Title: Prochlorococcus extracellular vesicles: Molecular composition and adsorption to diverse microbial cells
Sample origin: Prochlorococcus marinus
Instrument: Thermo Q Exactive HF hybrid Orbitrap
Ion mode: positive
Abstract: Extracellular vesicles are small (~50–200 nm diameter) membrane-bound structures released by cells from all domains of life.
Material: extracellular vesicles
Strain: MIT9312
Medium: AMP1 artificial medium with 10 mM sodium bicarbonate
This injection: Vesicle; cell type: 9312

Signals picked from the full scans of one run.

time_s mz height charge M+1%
1362 223.986 4.2e4 - -
1363 217.950 2.9e5 - -
1363 382.865 2.9e5 - -
1363 325.903 2.4e5 - -
1363 324.869 2.4e5 - -
1363 281.946 8.3e4 - -
1363 128.071 6.4e4 - -
1364 93.022 6.0e4 - -
1364 167.082 4.3e4 - -
1364 426.816 1.4e5 - -
1365 404.848 1.4e5 - -
1365 502.826 8.8e4 - -
1365 466.812 5.3e4 - -
1366 201.973 4.2e5 - -
1366 240.925 2.1e5 - -
1366 364.861 2.0e5 - -
1366 221.023 1.6e5 1 20
1366 386.843 1.3e5 - -
1366 590.739 4.7e4 - -
1367 111.056 4.8e5 - -
1367 488.792 5.8e4 - -
1368 258.977 9.6e4 - -
1368 426.831 7.1e4 - -
1368 250.051 4.8e4 - -
1368 96.081 4.4e4 - -
1369 239.932 2.5e5 - -
1369 180.904 1.6e5 - -
1369 220.896 9.2e4 - -
1369 448.813 5.2e4 - -
1369 624.751 5.2e4 - -
1369 221.987 5.1e4 - -
1370 125.071 5.8e5 - -
1370 179.010 2.6e5 - -
1370 150.001 9.1e4 - -
1370 126.078 8.5e4 - -
1370 191.028 7.1e4 - -
1370 251.949 6.8e4 - -
1370 250.915 6.7e4 - -
1370 260.912 6.2e4 - -
1370 261.946 6.0e4 - -
